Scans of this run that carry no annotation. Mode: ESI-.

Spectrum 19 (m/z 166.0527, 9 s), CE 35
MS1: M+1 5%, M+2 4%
strong (>30%): 79.9557 166.0527
weak (<5%): 68.9942 80.9635 122.9660

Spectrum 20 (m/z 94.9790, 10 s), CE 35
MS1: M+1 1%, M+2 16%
strong (>30%): 76.9684 94.9790

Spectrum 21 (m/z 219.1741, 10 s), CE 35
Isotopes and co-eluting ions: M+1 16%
strong (>30%): 219.1743
weak (<5%): 219.0875 219.1151 219.1306 219.2086 219.2494 219.2720

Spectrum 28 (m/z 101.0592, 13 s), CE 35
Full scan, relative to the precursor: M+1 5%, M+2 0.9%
strong (>30%): 56.9943 60.9916 101.0591
medium (5-30%): 61.9868 99.0413

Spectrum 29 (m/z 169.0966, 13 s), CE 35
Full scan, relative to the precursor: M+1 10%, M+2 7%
strong (>30%): 169.0966
medium (5-30%): 71.0122 142.1224
weak (<5%): 51.9015 125.0287 125.0955

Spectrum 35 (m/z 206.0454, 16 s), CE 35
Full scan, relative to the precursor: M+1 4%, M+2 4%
strong (>30%): 166.0527
medium (5-30%): 79.9556

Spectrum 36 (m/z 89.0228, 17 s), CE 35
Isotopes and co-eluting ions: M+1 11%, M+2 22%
strong (>30%): 89.0228
medium (5-30%): 73.0099
weak (<5%): 59.0123 69.9049 71.0124

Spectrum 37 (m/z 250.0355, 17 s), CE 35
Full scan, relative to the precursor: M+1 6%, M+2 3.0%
strong (>30%): 166.0527

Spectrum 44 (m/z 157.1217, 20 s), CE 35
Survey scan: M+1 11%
strong (>30%): 157.1218
medium (5-30%): 113.0590
weak (<5%): 97.0642

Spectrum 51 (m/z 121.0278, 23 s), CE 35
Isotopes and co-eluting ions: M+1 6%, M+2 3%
strong (>30%): 121.0279
medium (5-30%): 93.0330 94.9914

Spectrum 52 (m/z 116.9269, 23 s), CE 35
strong (>30%): 60.9916 116.9268
medium (5-30%): 72.9681 73.0279 99.9242
weak (<5%): 59.0123 59.9948 69.9966 77.9796

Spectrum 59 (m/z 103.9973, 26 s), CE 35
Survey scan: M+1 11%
strong (>30%): 60.0076
weak (<5%): 59.0122 66.3938 84.8556 89.6458 95.9210

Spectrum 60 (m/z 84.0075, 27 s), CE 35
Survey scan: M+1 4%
strong (>30%): 51.3647 51.7081 61.2066 65.3691 77.4939

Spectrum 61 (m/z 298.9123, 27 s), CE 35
strong (>30%): 280.9022
medium (5-30%): 214.9120 232.9235 259.1058 298.9125
weak (<5%): 90.9897 149.0665 151.1351 225.0706

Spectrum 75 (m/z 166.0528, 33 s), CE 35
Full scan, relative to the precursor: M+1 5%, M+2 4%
strong (>30%): 79.9557 166.0527
weak (<5%): 68.9941 80.9636 122.9659

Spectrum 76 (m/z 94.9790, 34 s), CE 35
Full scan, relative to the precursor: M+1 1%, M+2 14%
strong (>30%): 76.9684 94.9790

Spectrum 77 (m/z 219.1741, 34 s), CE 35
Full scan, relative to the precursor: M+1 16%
strong (>30%): 219.1741
weak (<5%): 219.0908 219.2112 219.2164 219.2487 219.2719

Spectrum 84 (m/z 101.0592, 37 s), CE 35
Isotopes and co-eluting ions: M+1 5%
strong (>30%): 56.9943 60.9916 101.0591
medium (5-30%): 61.9869 99.0411
weak (<5%): 73.0279

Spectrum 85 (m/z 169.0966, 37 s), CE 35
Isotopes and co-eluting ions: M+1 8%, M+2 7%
strong (>30%): 169.0966
medium (5-30%): 71.0121 125.0951 142.1222
weak (<5%): 57.0085 66.0333 67.0369 68.0122 138.9519

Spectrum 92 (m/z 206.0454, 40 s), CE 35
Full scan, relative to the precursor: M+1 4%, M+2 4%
strong (>30%): 166.0527
medium (5-30%): 79.9556

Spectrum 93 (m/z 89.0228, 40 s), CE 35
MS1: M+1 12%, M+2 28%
strong (>30%): 89.0228
medium (5-30%): 73.0100
weak (<5%): 71.0122

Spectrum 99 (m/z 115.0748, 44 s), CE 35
strong (>30%): 71.0123 115.0749
medium (5-30%): 68.9942 71.0486
weak (<5%): 69.9942

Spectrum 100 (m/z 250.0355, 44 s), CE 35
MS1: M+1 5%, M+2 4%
strong (>30%): 166.0527
weak (<5%): 79.9558

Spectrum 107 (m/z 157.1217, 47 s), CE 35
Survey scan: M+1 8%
strong (>30%): 157.1219
medium (5-30%): 113.0592
weak (<5%): 89.8829 134.9713

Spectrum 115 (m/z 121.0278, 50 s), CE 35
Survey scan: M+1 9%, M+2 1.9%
strong (>30%): 93.0330 121.0279
medium (5-30%): 85.1181 94.0284
weak (<5%): 57.0684 77.0264 79.9558

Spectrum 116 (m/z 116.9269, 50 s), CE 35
strong (>30%): 60.9916 116.9269
medium (5-30%): 72.9682 73.0279 99.9242
weak (<5%): 59.0122 84.9647

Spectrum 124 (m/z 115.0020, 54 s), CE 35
strong (>30%): 71.0122
medium (5-30%): 68.9940 71.0486 115.0021
weak (<5%): 51.9057

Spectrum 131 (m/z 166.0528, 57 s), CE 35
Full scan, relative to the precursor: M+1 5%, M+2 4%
strong (>30%): 79.9557 166.0527
weak (<5%): 68.9942 80.9635 122.9659

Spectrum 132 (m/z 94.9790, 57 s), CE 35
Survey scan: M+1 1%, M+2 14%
strong (>30%): 76.9684 94.9789

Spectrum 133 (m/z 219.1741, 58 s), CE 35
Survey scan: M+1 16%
strong (>30%): 219.1742
weak (<5%): 219.0968 219.1157 219.1393 219.2194 219.2585

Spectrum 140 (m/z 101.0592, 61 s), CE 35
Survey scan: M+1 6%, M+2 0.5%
strong (>30%): 56.9943 60.9916 101.0591
medium (5-30%): 61.9869
weak (<5%): 73.0279 99.0412

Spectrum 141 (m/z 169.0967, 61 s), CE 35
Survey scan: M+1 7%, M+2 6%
strong (>30%): 169.0966
medium (5-30%): 71.0123
weak (<5%): 81.9513 82.0281 98.8797 125.0953 140.0697 165.0043

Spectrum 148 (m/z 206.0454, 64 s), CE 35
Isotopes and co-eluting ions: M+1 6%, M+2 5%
strong (>30%): 166.0528
medium (5-30%): 79.9556

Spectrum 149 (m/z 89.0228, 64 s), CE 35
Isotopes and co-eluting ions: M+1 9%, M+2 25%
strong (>30%): 89.0229
medium (5-30%): 73.0099
weak (<5%): 59.0121 59.9665 66.9399 71.0124 74.9892

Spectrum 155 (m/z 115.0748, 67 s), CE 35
strong (>30%): 71.0123 115.0750
medium (5-30%): 68.9940 71.0484 72.0439
weak (<5%): 59.9717 74.9522

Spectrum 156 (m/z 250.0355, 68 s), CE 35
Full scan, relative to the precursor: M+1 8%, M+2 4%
strong (>30%): 166.0527
weak (<5%): 79.9557

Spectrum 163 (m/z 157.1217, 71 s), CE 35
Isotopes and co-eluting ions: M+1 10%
strong (>30%): 157.1218
medium (5-30%): 113.0590
weak (<5%): 67.0634 134.9707 149.8653

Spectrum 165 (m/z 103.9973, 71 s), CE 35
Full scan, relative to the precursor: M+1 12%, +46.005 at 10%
strong (>30%): 60.0076
medium (5-30%): 59.0123
weak (<5%): 61.0086 61.9215

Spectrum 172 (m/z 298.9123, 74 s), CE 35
strong (>30%): 280.9021
medium (5-30%): 214.9127 232.9239 259.1049 298.9116

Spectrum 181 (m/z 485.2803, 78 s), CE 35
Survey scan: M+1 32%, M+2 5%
strong (>30%): 485.2803
weak (<5%): 53.9184 53.9213 469.2488

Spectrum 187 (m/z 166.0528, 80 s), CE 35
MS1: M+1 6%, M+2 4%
strong (>30%): 79.9557 166.0527
medium (5-30%): 68.9942
weak (<5%): 80.9635

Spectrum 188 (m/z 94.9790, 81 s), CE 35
strong (>30%): 76.9684 94.9790

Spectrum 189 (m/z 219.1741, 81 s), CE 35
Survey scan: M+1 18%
strong (>30%): 219.1742
weak (<5%): 219.0867 219.1392 219.2193 219.2493

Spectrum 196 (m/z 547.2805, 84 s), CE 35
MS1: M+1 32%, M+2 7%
strong (>30%): 485.2803
weak (<5%): 53.9213

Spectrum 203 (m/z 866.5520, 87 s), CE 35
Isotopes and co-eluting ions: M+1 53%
strong (>30%): 255.2317
medium (5-30%): 78.9574 124.9993 152.9943 283.2421 327.2318
weak (<5%): 179.0099

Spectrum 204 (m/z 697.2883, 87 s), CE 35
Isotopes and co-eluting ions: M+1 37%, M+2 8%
strong (>30%): 60.9916
weak (<5%): 78.9575 297.1250

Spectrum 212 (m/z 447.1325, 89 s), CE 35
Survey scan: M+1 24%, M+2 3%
strong (>30%): 447.1323
medium (5-30%): 78.9575
weak (<5%): 148.9993 158.9238 179.0096 205.1584 417.1234

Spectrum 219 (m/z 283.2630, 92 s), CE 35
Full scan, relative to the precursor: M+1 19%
strong (>30%): 283.2629
weak (<5%): 283.1387

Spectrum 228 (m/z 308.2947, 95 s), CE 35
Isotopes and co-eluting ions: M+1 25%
strong (>30%): 58.0283 308.2947
medium (5-30%): 99.0798 113.0957
weak (<5%): 57.0330 83.0484 96.9585 99.0071 137.0953 152.1069 170.1172 179.1418 184.1327 259.9266 263.2375 290.2112 291.1953 291.2679

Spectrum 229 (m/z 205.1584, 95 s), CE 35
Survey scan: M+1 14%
strong (>30%): 205.1583
weak (<5%): 189.1270

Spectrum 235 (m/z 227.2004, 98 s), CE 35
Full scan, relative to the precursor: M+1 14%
strong (>30%): 227.2004
weak (<5%): 227.1056 227.1630 227.2479 227.2847

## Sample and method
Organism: Mus musculus
MS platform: Thermo Q Exactive Orbitrap
Study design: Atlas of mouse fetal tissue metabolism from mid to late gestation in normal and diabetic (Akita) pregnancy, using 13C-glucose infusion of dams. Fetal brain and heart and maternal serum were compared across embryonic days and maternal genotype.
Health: normal pregnancy (euglycemic)
Genotype: wild type dam
Treatment: 13C-glucose infusion of dam for 3 hours
Material: maternal serum
Time: embryonic day 15
Dataset: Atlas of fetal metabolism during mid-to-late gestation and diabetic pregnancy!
